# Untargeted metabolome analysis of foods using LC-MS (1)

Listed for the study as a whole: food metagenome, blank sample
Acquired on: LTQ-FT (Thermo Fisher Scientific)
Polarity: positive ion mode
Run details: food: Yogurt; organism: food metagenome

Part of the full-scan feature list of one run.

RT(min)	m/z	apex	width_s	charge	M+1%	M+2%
35.69	932.164	1.1e6	21	3	152	-
35.69	821.683	6.7e5	17	1	3	-
35.83	932.729	1.8e6	12	1	6	-
35.86	895.718	3.6e6	15	2	68	-
35.86	932.480	1.1e6	10	2	96	-
35.86	932.229	6.8e5	15	1	90	-
35.89	895.968	3.4e6	15	1	4	-
35.89	895.469	1.6e6	13	1	58	-
35.91	598.356	6.3e6	13	2	60	-
35.91	725.890	6.5e5	13	2	74	-
35.91	622.817	6.1e5	12	1	5	-
35.91	376.202	6.0e5	10	3	52	-
35.91	622.567	3.9e5	12	2	105	-
35.91	1195.713	3.5e5	10	1	65	22
35.94	563.800	4.1e5	12	2	56	-
36.03	655.326	1.4e6	12	2	130	-
36.03	592.976	1.0e6	13	3	100	-
36.03	605.845	6.0e5	12	2	49	-
36.05	655.576	2.0e6	10	2	47	-
36.05	701.357	1.4e6	14	2	65	-
36.05	524.663	5.3e5	12	-	-	-
36.05	524.864	3.6e5	10	-	-	-
36.05	1009.257	3.3e5	17	-	-	-
36.08	662.865	1.6e6	10	2	59	-
36.08	1009.507	7.3e5	19	2	85	-
36.08	1010.259	3.5e5	17	-	-	-
36.11	1009.757	8.6e5	19	-	-	-
36.14	689.395	7.3e5	10	3	128	-
36.19	719.617	3.6e5	16	1	7	-
36.25	702.349	3.9e6	13	2	71	-
36.25	702.640	2.0e6	10	2	50	-
36.25	702.388	1.1e6	10	1	26	-
36.28	702.889	1.6e6	8	1	2	-
36.33	928.726	7.5e6	18	1	6	-
36.33	928.476	6.7e6	18	2	81	-
36.33	928.229	3.1e6	18	1	91	2
36.35	574.766	1.8e6	13	2	50	-
36.38	541.820	2.1e6	14	2	46	-
36.38	373.696	5.2e5	11	2	35	-
36.38	1133.307	3.7e5	19	-	-	-
36.44	1132.554	5.1e5	21	2	106	-
36.49	1132.805	7.1e5	18	-	-	-
36.52	641.872	1.0e7	12	2	67	-
36.66	742.401	5.4e5	14	1	26	7
36.73	997.519	1.0e7	14	1	46	12
36.73	499.264	3.4e6	14	2	45	-
36.76	473.740	1.4e6	12	2	39	-
36.78	946.472	4.4e6	14	1	41	8
36.78	544.282	3.4e5	13	2	38	-
36.81	489.749	3.6e5	13	2	60	-
36.86	591.334	7.7e6	12	1	23	3
36.86	1181.668	3.9e5	11	1	50	16
36.86	466.229	3.7e5	10	3	65	-
36.89	884.652	4.1e5	11	-	-	-
36.89	884.852	3.4e5	11	-	-	-
36.92	737.377	3.4e5	12	3	70	-
36.95	668.866	4.5e6	12	2	73	-
36.98	1165.562	1.2e6	23	1	12	-
36.98	1166.064	6.2e5	26	-	-	-
37.01	1165.313	9.5e5	23	2	106	-
37.01	481.733	7.5e5	11	2	41	-
37.10	856.701	9.2e5	14	2	59	-
37.10	856.951	9.0e5	16	1	5	-
37.21	649.339	3.3e6	12	1	23	3
37.24	856.441	3.2e6	16	1	40	7
37.43	674.335	3.3e5	9	1	6	-
37.49	1019.530	5.4e5	12	1	40	12
37.49	510.267	3.4e5	12	2	41	-
37.52	731.021	3.3e6	11	3	135	-
37.52	548.770	1.2e6	12	1	2	-
37.52	548.519	9.1e5	11	2	79	-
37.55	818.408	5.2e5	12	2	78	-
37.60	742.334	5.9e5	14	2	64	-
37.60	761.165	5.6e5	10	2	48	-
37.60	760.915	3.3e5	10	2	141	-
37.66	755.851	1.6e6	12	2	82	-
37.66	898.980	5.3e5	13	1	5	-
37.66	967.514	4.1e5	10	1	37	10
37.69	898.729	5.3e5	13	2	63	-
37.77	693.357	7.4e6	10	2	67	-
37.90	663.353	4.0e5	13	2	60	-
37.93	477.789	7.8e6	14	2	41	-
37.93	954.575	1.8e6	14	1	39	10
37.93	921.227	1.0e6	11	1	7	-
37.93	920.976	1.0e6	11	2	71	-
37.96	737.181	2.0e6	11	1	2	-
37.96	736.980	1.8e6	11	1	5	-
37.96	737.382	1.3e6	11	-	-	-
37.96	736.781	8.1e5	11	1	33	-
37.96	737.584	6.1e5	12	-	-	-
37.96	920.727	4.6e5	11	1	84	-
37.99	550.310	5.4e5	12	1	11	-
38.02	931.737	1.6e6	18	1	5	-
38.02	931.487	1.4e6	18	2	81	-
38.02	931.239	6.8e5	18	1	77	2
38.14	736.572	6.7e5	9	-	-	-
38.14	736.372	6.4e5	11	-	-	-
38.20	377.146	4.4e5	12	1	14	-
38.32	585.325	3.9e5	12	1	22	4
38.37	587.643	5.9e6	11	3	101	-
38.37	707.136	1.5e6	11	2	43	-
38.37	707.387	1.4e6	11	1	2	-
38.37	1168.572	1.1e6	18	1	10	-
38.37	706.886	9.0e5	11	1	31	-
38.37	1168.322	7.4e5	22	2	129	-
38.37	880.964	7.3e5	11	2	96	-
38.37	1169.074	5.3e5	16	1	5	-
38.40	1007.729	6.8e5	11	1	7	-
38.40	1007.479	5.5e5	11	2	87	-
38.40	653.364	3.4e5	11	-	-	-
38.56	582.629	8.4e5	12	3	112	-
38.64	496.251	5.5e5	12	2	43	-
38.64	777.435	5.3e5	10	2	49	-
38.64	777.686	4.7e5	10	1	5	-
38.67	991.495	1.3e6	12	1	44	10
38.70	648.347	3.7e5	11	2	57	-
38.75	733.407	1.1e7	12	1	33	6
38.75	520.952	8.5e5	12	3	94	-
38.94	890.481	4.3e6	12	1	39	8
38.94	445.745	7.9e5	10	2	32	-
39.00	691.823	1.0e6	12	2	74	-
39.00	637.652	7.3e5	10	3	100	-
39.00	738.631	4.5e5	10	1	6	-
39.00	738.882	4.1e5	10	-	-	-
39.03	757.164	2.1e6	10	2	56	-
39.03	810.408	2.0e6	10	2	88	-
39.03	757.414	1.7e6	10	1	3	-
39.03	756.914	1.1e6	10	1	43	-
39.12	413.678	6.1e5	12	2	34	-
39.43	697.374	5.6e6	8	2	65	-
39.46	465.253	2.9e6	10	3	65	-
39.55	735.877	5.9e6	10	2	46	-
39.55	735.626	3.3e6	9	2	146	-
39.55	980.505	7.0e5	10	3	164	-
39.61	848.925	3.8e5	10	1	5	-
39.64	746.384	9.6e5	12	1	29	4
39.64	848.674	4.1e5	10	2	56	-
39.66	975.713	4.6e5	11	1	5	-
39.66	975.463	4.5e5	11	2	66	-
39.69	874.441	1.6e6	12	1	41	7
39.69	437.725	5.9e5	12	2	41	-
39.85	812.658	5.1e5	11	2	56	-
39.85	812.909	4.8e5	11	-	-	-
39.88	630.670	4.1e5	14	3	110	-
39.90	790.419	8.8e5	12	1	31	7
40.02	605.349	7.2e6	12	1	25	3
40.11	570.796	4.7e5	12	2	59	-
40.30	439.229	1.6e6	11	2	39	-
40.30	877.414	5.1e5	11	1	44	9
40.33	877.450	1.2e7	11	1	40	9
40.36	503.765	3.7e5	11	2	47	-
40.38	1006.524	7.1e5	11	1	45	12
40.47	748.386	1.6e7	13	1	40	8
40.47	375.199	3.8e5	13	-	-	-
40.47	971.455	3.6e5	14	2	109	-
40.62	766.397	3.7e5	12	2	77	-
40.85	969.524	1.5e7	14	1	51	13
40.85	485.266	4.8e6	12	2	43	-
40.99	735.408	1.4e6	10	2	48	-
40.99	735.659	1.1e6	10	1	3	-
40.99	735.158	7.0e5	10	1	36	-
41.04	783.410	2.9e6	11	2	85	-
41.04	665.349	8.1e5	13	2	74	-
41.07	786.398	1.9e7	12	2	92	-
41.10	524.603	4.0e5	12	3	79	-
41.10	681.636	3.4e5	10	1	7	-
41.15	832.750	8.0e5	31	3	131	-
41.24	698.890	3.8e5	12	2	69	-
41.33	684.847	4.8e5	10	2	65	-
41.36	729.376	4.3e6	10	2	83	-
41.47	812.442	2.0e6	11	3	158	-
41.47	785.435	1.8e6	11	2	56	-
41.47	785.686	1.7e6	11	1	3	-
41.47	785.186	9.0e5	11	1	50	-
41.47	569.976	3.9e5	12	3	108	-
41.56	603.796	3.3e5	11	2	47	-
41.59	540.309	4.8e5	24	2	51	-
41.81	983.004	5.3e6	12	1	8	-
41.81	982.753	4.2e6	12	2	100	-
41.81	983.504	2.4e6	12	1	2	-
41.81	982.506	1.5e6	12	-	-	-
41.81	438.737	5.0e5	11	2	36	-
41.84	553.788	3.7e5	17	2	48	-
41.98	612.356	9.4e5	12	2	70	-
41.98	610.322	5.9e5	10	2	65	-
42.03	545.802	5.4e5	12	2	55	-
42.09	963.839	3.9e6	12	3	214	-
42.09	625.338	3.2e6	12	3	113	-
42.09	755.430	2.5e6	13	1	33	6
42.09	723.383	5.2e5	12	2	52	-
42.09	937.509	3.7e5	10	2	117	-
42.09	723.133	3.5e5	12	2	141	-
42.20	971.543	1.1e6	10	1	42	9
42.20	486.275	6.9e5	10	2	42	-
42.23	725.395	7.4e5	10	3	130	-
42.34	963.452	2.8e6	12	2	114	-
42.34	642.639	5.6e5	11	3	103	-
42.43	668.365	7.0e5	15	3	113	-
42.62	925.539	4.9e5	12	1	41	10
42.65	814.469	8.1e5	12	1	31	7
42.67	763.928	3.7e6	12	1	3	-
42.67	763.677	3.7e6	12	2	62	-
42.67	670.853	2.6e6	12	2	73	-
42.67	763.428	1.9e6	12	1	53	-
42.67	861.474	1.0e6	12	1	39	9
42.79	709.906	1.4e6	11	2	45	-
42.79	709.656	7.6e5	13	2	133	-
42.97	634.861	3.3e5	12	2	56	-
43.00	518.319	3.2e6	12	1	21	2
43.05	813.960	2.3e6	10	1	3	-
43.05	813.710	2.3e6	10	2	68	-
43.05	813.460	1.2e6	10	1	66	-
43.05	1144.212	9.9e5	15	1	10	-
43.05	817.724	9.2e5	13	-	-	-
43.05	817.581	8.5e5	13	-	-	-
43.05	817.438	8.1e5	15	1	12	-
43.05	1144.413	7.8e5	17	1	8	-
43.05	817.867	5.7e5	15	-	-	-
43.05	817.295	4.3e5	12	1	25	-
43.05	1143.812	3.8e5	13	1	91	-
43.08	943.512	4.3e6	12	1	43	8
43.08	953.508	3.4e6	13	3	101	-
43.08	953.343	1.8e6	13	3	214	-
43.08	472.260	1.0e6	12	2	36	-
43.08	1144.012	7.6e5	13	1	19	-
43.08	1144.613	5.2e5	13	-	-	-
43.08	953.177	3.9e5	13	-	-	-
43.08	818.011	3.6e5	17	-	-	-
43.13	883.468	1.1e7	10	2	103	-
43.13	589.315	2.5e6	12	3	96	-
43.32	1024.215	1.0e6	13	3	244	-
43.32	878.329	6.1e5	13	-	-	-
43.32	878.186	4.9e5	15	-	-	-
43.32	878.616	4.6e5	15	-	-	-
43.32	942.634	3.8e5	11	-	-	-
43.32	1076.867	3.7e5	16	1	31	-
43.32	1229.060	3.6e5	13	-	-	-
43.32	942.760	3.5e5	16	-	-	-
43.35	1024.380	2.0e6	13	3	110	-
43.35	1077.437	7.1e5	14	-	-	-
43.35	878.472	6.9e5	13	-	-	-
43.35	1064.900	6.2e5	11	1	6	-
43.35	1065.233	4.6e5	11	-	-	-
43.35	1064.733	3.9e5	13	3	141	-
43.35	912.917	3.8e5	13	-	-	-
43.35	1229.461	3.7e5	15	-	-	-
43.35	1229.260	3.7e5	13	1	17	-
43.35	1113.199	3.6e5	9	-	-	-
43.35	1112.999	3.3e5	11	1	21	-
43.35	1113.399	3.3e5	11	-	-	-
43.38	1077.294	8.2e5	16	-	-	-
43.38	1077.008	7.0e5	16	1	12	-
43.41	1077.152	8.8e5	16	-	-	-
43.41	1122.436	4.5e5	14	-	-	-
43.41	1122.294	3.6e5	14	1	14	-
43.41	1077.580	3.6e5	16	-	-	-
43.44	1010.338	4.1e6	12	-	-	-
43.44	1010.137	4.0e6	12	1	8	-
43.44	1010.538	3.2e6	10	1	2	-
43.44	1009.939	2.6e6	10	1	35	-
43.44	1010.740	2.1e6	10	-	-	-
43.44	1009.741	6.3e5	12	-	-	-
43.44	1262.427	4.4e5	12	1	26	-
43.44	1122.580	4.3e5	14	-	-	-
43.44	1122.723	3.6e5	9	-	-	-
43.52	1002.706	3.7e5	13	3	126	-
43.54	568.839	1.7e7	12	2	63	-
43.54	1136.677	1.9e6	10	1	62	17
43.54	1069.569	5.2e5	32	-	-	-
43.54	1002.874	4.6e5	17	-	-	-
43.54	879.146	3.8e5	10	3	179	-
43.54	1003.208	3.3e5	17	-	-	-
43.57	879.313	5.4e5	14	3	94	-
43.57	1069.856	4.1e5	30	-	-	-
43.60	1069.712	3.7e5	36	-	-	-
43.63	1069.426	4.6e5	32	1	15	-
43.74	1024.211	4.0e5	12	3	146	-
43.74	489.786	3.6e5	17	2	38	-
43.74	1038.697	3.6e5	15	-	-	-
43.86	646.106	3.4e5	15	-	-	-
43.92	555.294	8.5e5	11	2	49	-
43.98	674.616	3.2e6	16	2	42	-
43.98	674.366	1.9e6	14	2	132	-
44.01	517.274	3.6e5	78	-	-	-
44.07	1066.998	2.4e6	17	1	29	-
44.10	1067.280	4.8e6	16	1	3	-
44.10	1067.422	4.5e6	17	1	2	-
44.10	1067.138	4.0e6	17	1	10	-
44.10	1067.566	3.5e6	17	-	-	-
44.10	1067.709	2.7e6	14	-	-	-
44.10	1067.853	1.4e6	15	-	-	-
44.10	1245.166	1.4e6	14	-	-	-
44.10	1244.833	1.3e6	15	1	15	-
44.10	1066.857	9.8e5	16	-	-	-
44.10	1244.667	7.1e5	16	3	235	-
44.10	933.751	7.1e5	15	2	107	-
44.10	830.223	4.6e5	15	-	-	-
44.10	1026.535	4.1e5	14	3	100	-
44.10	880.031	4.1e5	21	1	10	-
44.10	830.334	3.8e5	17	-	-	-
44.13	934.000	1.4e6	14	-	-	-
44.13	934.125	1.3e6	15	-	-	-
44.13	933.875	8.5e5	17	2	57	-
44.13	1245.500	6.6e5	17	-	-	-
44.16	880.317	5.1e5	15	-	-	-
44.16	880.174	4.9e5	17	-	-	-
44.16	880.460	3.4e5	23	-	-	-
44.18	673.369	1.8e6	12	1	17	2
44.18	731.395	5.9e5	15	2	135	-
44.21	731.645	9.2e5	17	2	46	-
44.23	545.790	3.8e6	12	2	55	-
44.23	1090.578	3.5e5	10	1	44	14
44.26	663.033	6.5e6	12	3	111	-
44.26	994.051	7.8e5	12	2	124	-
44.42	1003.544	4.6e5	20	-	-	-
44.42	1003.401	3.6e5	18	-	-	-
44.45	526.817	1.8e6	13	2	54	-
44.45	1003.687	6.4e5	18	-	-	-
44.45	1003.829	4.9e5	20	-	-	-
44.45	1003.973	4.5e5	16	-	-	-
44.48	806.412	3.7e5	13	1	35	10
44.48	827.768	3.7e5	25	3	162	-
44.57	740.865	3.6e5	13	2	90	-
44.81	853.452	4.8e5	32	2	68	-
44.84	853.703	5.3e5	32	-	-	-
44.94	955.329	8.7e5	16	3	105	-
44.94	955.162	4.1e5	18	3	272	-
44.97	1063.710	3.9e5	16	-	-	-
45.00	1063.854	4.2e5	16	-	-	-
45.00	1063.997	3.5e5	19	-	-	-
45.04	919.484	4.1e5	12	2	73	-
45.07	919.735	3.6e5	12	-	-	-
45.20	513.288	5.0e5	15	2	54	-
45.20	1143.093	3.8e5	18	3	116	-
45.23	980.366	7.6e5	16	-	-	-
45.23	980.080	7.3e5	16	1	8	-
45.23	979.937	5.6e5	15	-	-	-
45.23	550.794	5.1e5	15	2	61	-
45.23	1100.585	4.8e5	15	1	50	18
45.23	980.509	4.8e5	18	-	-	-
45.26	980.223	8.2e5	20	-	-	-
45.43	918.806	6.3e5	18	3	138	-
45.46	1062.141	1.0e6	14	-	-	-
45.46	1061.142	6.8e5	14	-	-	-
45.46	928.998	6.3e5	14	-	-	-
45.46	1237.833	5.1e5	12	-	-	-
45.49	1151.697	6.3e6	13	1	67	17
45.49	1061.426	3.0e6	14	1	8	-
45.49	1238.163	2.7e6	14	3	120	-
45.49	1237.998	1.5e6	14	3	199	-
45.49	1061.998	1.4e6	14	-	-	-
45.49	576.334	1.4e6	14	2	66	-
45.49	929.124	6.6e5	13	-	-	-
45.49	928.874	6.3e5	11	2	69	-
45.49	576.317	6.2e5	13	2	65	-
45.49	928.749	3.6e5	13	2	141	-
45.49	576.867	3.6e5	13	-	-	-
45.52	576.350	6.1e7	14	2	67	-
45.52	1061.569	3.5e6	16	1	6	-
45.52	1061.711	3.4e6	14	-	-	-
45.52	1061.854	2.8e6	14	-	-	-
45.52	1061.284	1.7e6	14	1	22	-
45.52	825.888	3.4e5	14	-	-	-
45.55	1061.399	3.8e5	18	-	-	-
45.58	999.188	6.0e5	22	3	192	-
45.58	893.477	3.5e5	17	-	-	-
45.64	986.957	1.8e6	12	1	6	-
45.64	987.358	1.1e6	12	-	-	-
45.64	986.757	1.1e6	14	1	34	-
45.64	839.198	4.2e5	14	2	62	-
45.64	839.448	4.0e5	17	-	-	-
45.64	1233.448	3.4e5	12	2	74	-
45.67	987.158	1.6e6	12	1	3	-
45.67	804.968	1.5e6	12	2	89	-
45.67	987.559	6.2e5	16	-	-	-
45.69	1059.148	6.3e5	8	-	-	-
45.69	1059.004	5.0e5	13	-	-	-
45.69	1058.861	4.7e5	12	-	-	-
45.69	943.740	4.5e5	12	1	31	-
45.72	944.140	5.9e5	13	-	-	-
45.72	944.341	4.1e5	13	-	-	-
45.72	1058.717	3.4e5	13	1	36	-
45.75	943.940	5.7e5	12	-	-	-
45.75	821.194	5.2e5	23	-	-	-
45.78	1027.182	1.3e6	11	-	-	-
45.78	1026.981	1.2e6	11	1	9	-
45.80	849.203	1.9e6	23	-	-	-
45.80	1026.781	8.4e5	11	1	33	-
45.80	1027.382	7.5e5	11	-	-	-
45.80	1027.583	5.5e5	13	-	-	-
45.80	820.943	4.9e5	21	2	80	-
45.83	974.559	2.3e6	11	1	45	10
45.83	487.782	1.0e6	13	2	50	-
45.86	849.702	4.1e6	22	-	-	-
45.86	849.452	3.9e6	22	2	73	-
45.86	998.115	3.8e5	15	-	-	-
45.89	850.204	1.5e6	22	-	-	-
45.89	997.828	4.5e5	13	-	-	-
45.89	998.258	3.6e5	13	-	-	-
45.91	1132.270	5.3e5	20	3	113	-
